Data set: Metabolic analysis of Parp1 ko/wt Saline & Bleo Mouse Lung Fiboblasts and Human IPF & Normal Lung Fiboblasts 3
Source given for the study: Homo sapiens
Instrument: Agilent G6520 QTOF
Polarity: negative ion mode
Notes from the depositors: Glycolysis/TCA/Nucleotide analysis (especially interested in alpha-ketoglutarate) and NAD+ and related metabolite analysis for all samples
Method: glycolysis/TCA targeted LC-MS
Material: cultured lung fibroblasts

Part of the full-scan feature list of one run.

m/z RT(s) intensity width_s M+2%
199.804 620 5.0e2 48 -
339.033 621 5.0e2 18 -
265.147 622 6.0e2 15 -
277.047 622 5.5e2 8 -
195.034 623 7.8e2 8 -
994.028 623 5.2e2 20 -
387.017 623 5.2e2 8 -
194.908 625 7.5e2 10 -
958.235 627 9.8e2 9 -
1008.001 627 7.8e2 53 -
435.079 627 6.5e2 21 -
271.086 627 6.4e2 13 -
388.133 627 6.0e2 24 -
160.841 627 5.4e2 31 -
132.898 627 5.4e2 28 -
423.093 628 6.8e2 53 -
322.961 629 5.8e2 9 -
603.957 629 5.8e2 28 -
162.838 629 5.4e2 8 -
380.997 629 5.3e2 29 -
129.089 630 1.0e3 9 -
311.168 630 5.4e2 26 -
250.038 631 9.5e2 28 -
199.169 632 7.0e2 38 -
235.180 633 8.8e2 20 -
345.089 634 1.1e3 101 -
132.900 635 6.9e2 12 -
882.019 635 4.9e2 20 -
177.041 637 5.4e2 7 -
174.991 638 1.1e3 15 -
195.810 638 7.9e2 15 -
129.092 638 6.1e2 14 -
269.248 639 5.9e2 22 -
856.977 640 9.4e2 25 -
116.928 641 6.5e2 29 -
250.042 641 6.5e2 9 -
210.928 642 9.2e2 9 -
325.011 642 9.0e2 12 -
235.177 644 6.1e2 9 -
142.020 644 6.0e2 16 -
725.530 645 5.0e2 21 -
129.090 646 7.5e2 30 -
1034.988 646 6.3e2 71 -
1063.022 647 5.1e2 39 -
161.009 648 7.8e2 30 -
339.027 648 5.6e2 13 -
280.973 648 4.9e2 15 -
271.086 649 6.0e2 8 -
978.973 650 6.6e2 22 -
258.918 650 6.5e2 4 -
138.018 651 7.2e2 21 -
262.059 651 6.0e2 41 -
387.020 651 5.2e2 20 -
176.987 651 5.0e2 23 -
194.905 652 8.3e2 5 -
299.000 653 1.1e3 23 -
223.021 653 9.2e2 45 -
174.991 653 8.8e2 4 -
603.958 653 4.9e2 52 -
137.033 654 5.8e2 15 -
347.013 654 4.9e2 15 -
276.051 655 7.2e2 9 -
116.073 656 5.9e2 6 -
192.068 656 5.2e2 9 -
235.180 658 9.4e2 7 -
277.045 658 5.1e2 7 -
316.059 660 8.4e2 8 -
380.998 660 6.4e2 15 -
199.805 660 6.2e2 8 -
130.088 660 6.1e2 70 -
211.062 660 5.4e2 19 -
989.002 660 4.9e2 15 -
1007.998 661 7.8e2 16 -
199.168 661 5.5e2 30 -
1040.314 661 5.4e2 9 -
1010.013 661 5.0e2 8 -
132.899 662 5.6e2 22 -
325.026 664 7.8e2 7 -
194.907 664 6.0e2 6 -
174.954 664 5.9e2 9 -
316.064 665 7.9e2 12 -
317.093 665 5.7e2 23 -
232.923 666 6.7e2 57 -
277.049 666 5.1e2 16 -
281.245 667 8.0e2 10 -
276.048 667 7.7e2 25 -
195.034 668 8.6e2 13 -
258.921 668 7.2e2 23 -
281.248 669 1.0e3 76 -
250.042 670 7.6e2 19 -
417.073 671 7.2e2 36 -
158.082 671 5.0e2 10 -
423.087 673 7.1e2 10 -
194.906 674 6.9e2 19 -
250.038 675 8.8e2 21 -
177.034 676 6.6e2 9 -
305.020 677 9.9e2 27 -
223.026 677 9.5e2 7 -
129.092 677 7.9e2 10 -
387.020 677 7.0e2 17 -
